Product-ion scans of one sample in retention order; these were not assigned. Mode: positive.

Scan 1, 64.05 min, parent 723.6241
Mid: 678.5643, 665.6044, 439.3895, 680.7198, 184.0744, 681.5642, 608.6357, 471.0880, 677.8605, 603.6449, 618.5914, 441.2799, 437.3262, 459.3524, 433.2214, 467.5170
High: 706.6747, 625.6259, 663.5602, 664.4663
Top: 599.6139, 705.5518

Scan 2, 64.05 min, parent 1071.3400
Mid: 1014.0289, 265.1240, 784.7706, 743.3478
High: 430.2156, 341.0730, 355.1134, 1053.9600, 446.1319, 1010.9973, 503.2761, 429.1840, 356.0767, 281.1451, 372.2429, 415.1777, 925.8527, 968.7272, 267.1757
Top: 445.2400, 371.1728, 1053.0317

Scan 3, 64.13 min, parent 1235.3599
Mid: 429.1654, 430.0588, 400.8226, 1218.5104, 1122.1821, 447.1723, 1069.5314, 596.7558, 1176.1576, 850.8090, 1135.1376, 1205.0570, 355.0983, 606.6732, 1162.6252, 563.8587, 356.2722, 752.5881
High: 1201.1655, 1219.2067, 1217.8083
Top: 1187.3223

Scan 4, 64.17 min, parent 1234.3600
Low: 1183.7192, 1217.2333, 582.2739, 1120.1315, 1199.3612, 1175.9686, 503.3652, 445.2043, 267.0609, 507.1350
Mid: 429.1463, 1014.1849, 1215.9054, 355.1310, 1080.0361, 1146.9562, 936.0646, 341.0675, 963.3755, 659.5084
High: 281.2018
Top: 1185.3287

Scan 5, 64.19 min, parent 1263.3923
Mid: 357.1750, 355.0976, 342.0036, 607.2755, 556.7040, 489.5260, 432.0822, 577.3470, 813.7122, 416.9472, 325.0561, 1121.8888, 503.4095
High: 430.1547, 341.1436, 1187.3239, 1201.4208, 283.1608, 505.1229, 431.0368
Top: 429.2849, 356.0859

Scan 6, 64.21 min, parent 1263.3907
Mid: 504.1529, 267.0991, 816.3004, 265.0003, 632.4032, 427.7786, 1185.1019, 370.0671, 840.9862, 446.2801, 827.7949
High: 341.1209, 356.3474, 1200.5671, 281.0720, 430.1782, 429.1298, 282.0909, 683.7506
Top: 355.1107, 503.1410, 1186.4611

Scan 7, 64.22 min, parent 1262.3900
Low: 267.0105, 282.1198
Mid: 1185.4225, 264.9855, 1202.1621, 955.8749, 341.8420, 445.1782, 281.1033, 936.9529, 1217.3749, 1226.0618, 1026.0380, 835.8861, 1230.3859, 326.9586
High: 1199.2325, 355.1039, 341.0546
Top: 429.2095, 503.0467, 519.4745

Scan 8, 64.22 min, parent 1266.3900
Mid: 684.5277, 992.2101, 341.0982, 1100.1866, 978.8749, 1048.8032, 356.1087, 372.0858, 504.0139
High: 1188.7637, 429.1396, 1247.8672, 506.1461, 1230.4340, 357.1658, 371.1136, 1207.9858, 981.4102, 965.3821, 577.1829
Top: 431.2391, 430.1575

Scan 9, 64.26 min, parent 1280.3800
Mid: 701.2032
High: 1186.5807, 1027.7577, 1121.5452, 265.1717, 1235.4056, 612.5288
Top: 841.7861, 1175.9833, 1098.3402, 1220.9843, 920.8501, 784.8090, 1014.3232, 1059.4957, 776.3809, 505.0242

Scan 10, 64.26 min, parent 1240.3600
Mid: 364.4211, 510.8838, 790.7738, 97.0786
High: 786.5423, 744.6603, 1139.7769, 905.8715, 223.0120, 329.8438, 1074.1328, 225.9338, 246.9996, 102.9400
Top: 1157.8436, 1184.5499

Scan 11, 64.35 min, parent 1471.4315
Low: 573.5360, 855.5457, 1454.4080, 870.4318, 878.1637, 731.7620, 1398.3156, 575.7199
Mid: 1415.9196, 897.4594, 874.4863, 899.6125, 880.5269, 847.0526, 871.5015, 745.6012
High: 599.5688
Top: 873.4884

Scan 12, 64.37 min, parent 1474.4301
Low: 855.7953, 1418.7495, 355.2115, 627.6912
Mid: 874.5137, 876.7389, 601.6100, 1457.6718, 901.5784, 877.3660, 857.5938, 600.4797, 603.0156, 847.5192, 1361.9440
High: 599.6235
Top: 875.5273, 873.5233

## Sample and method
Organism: Mus musculus
Instrument: LTQ Orbitrap Velos
Sample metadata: time: 2 days; material: lung; method: lipidomics LC-MS/MS positive mode, LTQ Orbitrap Velos
Title: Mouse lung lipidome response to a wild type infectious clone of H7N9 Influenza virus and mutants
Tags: omics, lipidomics, H7N9
